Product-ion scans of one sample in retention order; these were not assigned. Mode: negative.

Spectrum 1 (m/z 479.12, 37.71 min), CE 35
433.00 999

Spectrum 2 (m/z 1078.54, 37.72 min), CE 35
1032.25 999

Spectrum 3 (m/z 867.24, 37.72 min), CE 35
271.07 252
433.06 999
506.83 114
524.56 143
540.73 107
668.14 617
703.18 283
709.99 522
711.08 202
820.03 227

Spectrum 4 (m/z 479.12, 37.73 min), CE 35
433.01 999

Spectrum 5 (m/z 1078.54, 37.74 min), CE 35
1032.29 999

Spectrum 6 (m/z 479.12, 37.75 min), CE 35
433.00 999

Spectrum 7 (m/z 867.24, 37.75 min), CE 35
271.17 651
433.18 604
524.61 194
658.28 152
668.09 999
704.30 160
710.09 373
767.34 176
797.23 162
822.33 234

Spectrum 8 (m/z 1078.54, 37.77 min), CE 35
1032.25 999

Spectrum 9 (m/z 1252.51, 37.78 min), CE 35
870.30 94
871.45 49
900.27 65
1032.28 999
1033.24 386

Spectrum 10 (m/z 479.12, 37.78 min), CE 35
272.51 466
273.14 269
274.20 385
290.95 466
315.87 375
358.05 196
387.98 800
431.93 999
433.11 414
460.13 192

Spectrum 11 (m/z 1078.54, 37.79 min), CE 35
1032.25 999

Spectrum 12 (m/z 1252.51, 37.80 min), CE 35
870.33 111
871.29 45
900.33 73
1032.24 999
1033.36 367

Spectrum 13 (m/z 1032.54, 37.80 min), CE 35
576.26 125
577.36 79
672.12 164
673.19 125
738.22 211
739.23 148
870.34 999
871.36 820
900.31 767
901.37 579

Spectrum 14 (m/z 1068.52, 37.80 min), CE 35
870.29 188
871.31 74
900.34 148
901.28 51
1032.25 999
1033.27 442

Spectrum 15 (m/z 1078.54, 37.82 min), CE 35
1032.25 999

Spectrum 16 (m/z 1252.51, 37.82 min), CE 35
870.30 106
900.37 79
1032.19 999
1033.38 360

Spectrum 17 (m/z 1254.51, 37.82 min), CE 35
870.35 96
871.35 44
900.33 68
1032.30 999
1033.28 491
1034.26 121

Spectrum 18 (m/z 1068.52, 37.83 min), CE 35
870.31 194
871.37 73
900.37 159
901.44 54
1032.24 999
1033.29 482

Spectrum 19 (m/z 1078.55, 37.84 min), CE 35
1032.26 999

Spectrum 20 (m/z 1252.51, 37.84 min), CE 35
870.33 124
900.35 88
1032.26 999
1033.29 352

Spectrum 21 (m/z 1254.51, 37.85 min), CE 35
870.32 88
900.33 76
1032.29 999
1033.30 443
1034.30 98

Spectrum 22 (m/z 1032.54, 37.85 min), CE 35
576.29 130
577.38 78
672.19 179
673.28 88
738.29 231
739.36 115
870.39 999
871.46 820
900.27 693
901.28 578

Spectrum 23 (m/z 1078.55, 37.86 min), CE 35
1032.24 999

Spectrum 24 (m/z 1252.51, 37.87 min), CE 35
870.37 115
871.46 46
900.29 84
901.38 40
1032.33 999
1033.28 408

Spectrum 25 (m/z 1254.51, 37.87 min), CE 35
870.30 80
871.33 46
900.31 70
1032.25 999
1033.30 489
1034.35 89

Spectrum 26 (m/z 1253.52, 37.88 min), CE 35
870.31 117
900.31 86
1032.26 999
1033.32 357
1034.39 76

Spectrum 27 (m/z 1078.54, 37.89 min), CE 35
1032.26 999

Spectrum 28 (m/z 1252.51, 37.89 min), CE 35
870.35 107
900.27 91
1032.28 999
1033.23 334

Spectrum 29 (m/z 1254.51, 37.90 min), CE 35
870.35 80
900.37 67
1032.26 999
1033.32 436
1034.33 113

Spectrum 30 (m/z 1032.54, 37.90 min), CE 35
576.30 112
577.38 66
672.16 158
673.28 87
738.30 174
739.34 117
870.40 999
871.35 768
900.29 700
901.26 526

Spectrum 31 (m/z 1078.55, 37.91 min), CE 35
1032.23 999

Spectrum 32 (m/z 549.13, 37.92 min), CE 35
301.03 91
504.91 999

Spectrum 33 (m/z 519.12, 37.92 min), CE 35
271.00 113
355.07 91
473.13 89
474.33 136
475.08 999

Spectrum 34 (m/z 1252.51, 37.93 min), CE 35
870.36 109
871.36 40
900.33 86
1032.32 999
1033.26 386

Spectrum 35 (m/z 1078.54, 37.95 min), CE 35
1032.30 999

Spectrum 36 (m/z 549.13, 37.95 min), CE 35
301.09 89
504.91 999

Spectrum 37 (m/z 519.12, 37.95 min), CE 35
271.11 70
355.01 56
471.01 47
473.14 41
474.95 999

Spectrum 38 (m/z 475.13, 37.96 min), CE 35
271.00 999

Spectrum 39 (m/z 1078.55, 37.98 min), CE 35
1032.25 999

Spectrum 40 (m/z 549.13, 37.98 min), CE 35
301.02 102
504.94 999

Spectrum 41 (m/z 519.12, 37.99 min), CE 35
271.10 96
356.11 70
473.05 48
475.02 999
477.09 67

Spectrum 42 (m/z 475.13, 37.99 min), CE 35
270.97 999

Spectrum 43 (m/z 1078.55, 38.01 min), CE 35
1032.30 999

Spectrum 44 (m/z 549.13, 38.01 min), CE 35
301.05 96
504.95 999

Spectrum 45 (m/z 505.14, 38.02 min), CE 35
301.01 999
302.02 72

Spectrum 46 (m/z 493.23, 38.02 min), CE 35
447.09 999
448.10 138

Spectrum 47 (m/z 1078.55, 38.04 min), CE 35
1032.25 999

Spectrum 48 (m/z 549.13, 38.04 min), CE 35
301.13 91
504.97 999

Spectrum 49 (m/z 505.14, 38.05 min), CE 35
301.01 999
302.06 53

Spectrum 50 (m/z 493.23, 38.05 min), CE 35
447.05 999
448.09 90

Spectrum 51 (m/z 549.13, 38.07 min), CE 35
301.04 90
504.91 999

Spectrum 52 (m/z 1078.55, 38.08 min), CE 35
1030.24 55
1032.26 999

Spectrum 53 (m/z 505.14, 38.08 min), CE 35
300.97 999
302.00 65

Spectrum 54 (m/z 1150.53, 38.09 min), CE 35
1104.22 999

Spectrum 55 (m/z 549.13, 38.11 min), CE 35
301.06 92
505.01 999

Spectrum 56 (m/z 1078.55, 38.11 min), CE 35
1030.25 100
1032.17 999

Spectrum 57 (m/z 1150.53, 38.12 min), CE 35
1044.27 40
1104.19 999

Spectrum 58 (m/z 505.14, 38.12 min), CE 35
301.03 999

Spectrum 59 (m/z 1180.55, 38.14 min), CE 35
1134.28 999

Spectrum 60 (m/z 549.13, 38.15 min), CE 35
287.08 47
301.04 93
504.96 999

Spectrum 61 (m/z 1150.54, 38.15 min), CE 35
1104.25 999

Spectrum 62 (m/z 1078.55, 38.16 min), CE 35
1030.33 179
1031.56 211
1032.39 999

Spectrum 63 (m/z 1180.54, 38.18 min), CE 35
1134.25 999

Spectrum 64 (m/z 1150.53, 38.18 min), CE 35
1104.17 999

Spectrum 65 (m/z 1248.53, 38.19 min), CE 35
1202.13 999

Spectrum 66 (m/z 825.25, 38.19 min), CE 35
299.95 105
300.97 70
591.06 63
608.99 69
723.01 633
724.10 215
741.11 999
742.17 320

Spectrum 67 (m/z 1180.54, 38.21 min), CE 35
1134.32 999

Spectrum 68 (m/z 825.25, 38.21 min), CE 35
300.05 93
301.09 56
591.08 66
609.06 76
723.01 619
724.07 219
741.11 999
742.05 338

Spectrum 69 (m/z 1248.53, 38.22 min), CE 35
1202.07 999

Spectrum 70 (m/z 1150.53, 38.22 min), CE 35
1044.41 40
1104.19 999

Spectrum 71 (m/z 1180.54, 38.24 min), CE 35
1134.17 999

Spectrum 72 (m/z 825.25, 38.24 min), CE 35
300.06 105
301.00 60
591.10 66
609.07 75
723.09 697
724.15 187
741.07 999
742.11 290

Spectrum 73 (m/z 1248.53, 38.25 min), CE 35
1202.09 999

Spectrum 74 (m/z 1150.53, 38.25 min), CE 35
1044.44 47
1104.20 999

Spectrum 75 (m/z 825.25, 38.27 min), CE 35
299.97 93
301.06 53
591.17 63
609.09 98
723.03 657
724.14 235
741.06 999
742.09 292

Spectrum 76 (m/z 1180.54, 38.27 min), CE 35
1134.23 999

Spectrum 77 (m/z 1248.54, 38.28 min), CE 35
1202.07 999

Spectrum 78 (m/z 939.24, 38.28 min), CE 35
613.05 293
615.12 909
649.05 866
775.22 361
776.08 356
825.15 999
891.03 762
892.05 431
893.21 585
895.11 679

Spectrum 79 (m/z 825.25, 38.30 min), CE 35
300.06 105
301.03 60
591.11 66
609.10 51
723.08 624
724.03 198
741.11 999
742.17 310

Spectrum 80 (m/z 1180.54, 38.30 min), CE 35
1134.17 999

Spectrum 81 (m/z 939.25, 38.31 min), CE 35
615.13 514
649.03 420
775.06 372
825.02 999
826.11 232
891.00 659
891.93 293
893.11 273
894.07 188
895.13 233

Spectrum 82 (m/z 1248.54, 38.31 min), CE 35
1202.08 999

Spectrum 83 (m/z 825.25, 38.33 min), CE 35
300.07 86
301.11 55
591.06 51
609.13 72
723.10 617
724.12 180
741.01 999
742.03 327

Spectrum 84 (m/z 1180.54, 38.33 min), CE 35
1134.22 999

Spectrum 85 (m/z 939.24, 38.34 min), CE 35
504.98 362
613.09 226
615.21 460
649.08 894
775.07 476
825.13 999
826.13 257
891.12 543
892.96 397
895.26 344

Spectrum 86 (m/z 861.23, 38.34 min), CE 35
551.12 320
722.99 999
724.01 297
812.93 345
815.20 750
816.25 312
817.29 325
825.31 389
829.01 291
836.49 275

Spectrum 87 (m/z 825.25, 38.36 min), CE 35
300.00 78
301.06 62
591.06 60
609.04 69
723.07 725
724.12 184
741.14 999
742.17 340

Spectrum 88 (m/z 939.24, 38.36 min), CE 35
613.13 187
615.04 255
649.05 876
650.08 294
775.14 290
825.15 999
826.14 188
890.88 535
893.26 169
895.20 315

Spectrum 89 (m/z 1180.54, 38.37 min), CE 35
1134.23 999

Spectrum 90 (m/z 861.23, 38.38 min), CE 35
551.16 380
697.25 465
722.99 584
724.11 475
813.31 633
814.58 713
815.33 999
816.24 500
817.25 480
839.21 311

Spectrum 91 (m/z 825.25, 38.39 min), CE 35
300.09 81
301.15 58
591.16 63
609.02 64
723.07 661
724.20 210
741.06 999
742.07 306

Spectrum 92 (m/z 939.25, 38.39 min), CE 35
547.04 195
615.17 269
649.10 999
650.20 192
775.15 386
825.09 807
891.01 303
892.01 195
893.02 234
895.19 274

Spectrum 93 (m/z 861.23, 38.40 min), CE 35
698.08 280
699.18 433
722.97 278
798.13 211
813.17 687
815.13 999
816.13 235
817.14 362
825.12 437
843.94 172

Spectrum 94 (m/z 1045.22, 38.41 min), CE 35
825.30 647
859.32 507
912.27 321
996.70 530
997.81 353
998.96 999
1000.22 883
1001.34 731
1026.09 483
1027.13 301

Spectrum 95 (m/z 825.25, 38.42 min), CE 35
300.07 109
301.02 47
591.02 76
609.09 73
723.06 690
724.11 235
741.07 999
742.17 341

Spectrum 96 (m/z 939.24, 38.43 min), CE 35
505.05 218
547.10 164
615.13 222
649.01 999
650.11 362
775.04 390
825.20 789
890.98 276
892.92 218
895.19 273

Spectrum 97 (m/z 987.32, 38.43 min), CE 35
723.06 117
741.08 999
742.13 280

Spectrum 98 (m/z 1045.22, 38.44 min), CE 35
825.21 642
859.35 213
881.15 334
968.29 236
987.22 458
997.22 445
998.01 224
998.96 999
1001.13 583
1012.97 223

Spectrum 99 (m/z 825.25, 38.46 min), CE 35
300.04 105
301.03 58
591.07 56
609.03 76
723.02 612
724.13 215
741.08 999
742.15 339

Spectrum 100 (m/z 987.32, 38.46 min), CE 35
723.07 107
741.09 999
742.13 291

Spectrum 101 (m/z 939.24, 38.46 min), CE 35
504.97 295
547.04 256
613.09 310
615.18 469
648.99 999
650.09 264
775.18 496
825.20 589
892.90 261
895.35 603

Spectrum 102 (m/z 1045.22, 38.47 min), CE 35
859.22 961
968.06 561
982.99 318
987.13 440
997.02 499
999.03 999
1000.27 331
1001.32 738
1009.07 375
1024.79 294

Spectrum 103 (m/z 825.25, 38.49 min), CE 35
299.98 99
300.94 55
591.07 60
609.08 71
723.07 671
724.15 209
741.09 999
742.09 312

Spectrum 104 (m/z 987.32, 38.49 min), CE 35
723.03 105
724.15 41
741.13 999
742.18 279

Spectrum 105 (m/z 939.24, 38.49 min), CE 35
547.16 205
615.14 629
649.11 999
650.17 406
759.17 185
775.19 389
825.11 662
891.40 339
892.73 686
895.32 651

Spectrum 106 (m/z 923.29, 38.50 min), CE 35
301.11 175
609.04 313
621.14 64
723.11 574
724.19 155
741.05 999
742.04 280
877.10 87
887.01 85
905.25 75

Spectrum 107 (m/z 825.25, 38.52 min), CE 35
300.04 100
301.08 54
591.19 65
609.15 79
723.04 641
724.16 198
741.14 999
742.16 283

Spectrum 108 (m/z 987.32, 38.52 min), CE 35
723.06 136
724.03 41
741.14 999
742.06 329

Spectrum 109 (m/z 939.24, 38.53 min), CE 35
505.08 220
613.26 227
615.09 999
649.13 968
650.12 247
775.09 502
825.16 353
891.07 233
893.19 312
895.19 648

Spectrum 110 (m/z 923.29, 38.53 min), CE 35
301.02 175
609.09 306
621.24 105
723.07 482
724.09 183
741.06 999
742.17 318
877.04 78
878.06 67
905.23 90

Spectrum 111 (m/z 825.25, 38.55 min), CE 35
299.97 105
300.97 61
591.09 63
608.99 72
723.06 656
724.05 192
741.07 999
742.10 343

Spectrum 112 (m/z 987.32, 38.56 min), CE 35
723.02 118
741.15 999
742.10 291

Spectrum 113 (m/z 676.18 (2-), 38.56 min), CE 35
287.11 342
287.97 51
921.11 102
963.14 109
964.17 77
1046.99 48
1065.14 999
1066.16 498
1067.17 135

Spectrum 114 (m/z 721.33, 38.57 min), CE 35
473.18 999
474.25 68
515.08 270
616.84 59
633.18 55
675.14 41
676.16 44
677.11 169

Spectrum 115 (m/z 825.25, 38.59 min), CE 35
300.05 71
300.96 51
591.09 59
609.14 68
723.07 558
724.18 156
741.03 999
742.09 311

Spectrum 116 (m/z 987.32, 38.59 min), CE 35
723.06 113
741.11 999
742.09 298

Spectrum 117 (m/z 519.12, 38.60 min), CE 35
475.02 999

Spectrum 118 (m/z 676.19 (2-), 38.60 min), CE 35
286.98 343
288.04 42
629.04 98
643.23 51
921.16 96
963.07 128
964.18 47
1065.12 999
1066.14 428
1067.08 138

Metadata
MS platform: Thermo Scientific LTQ FT
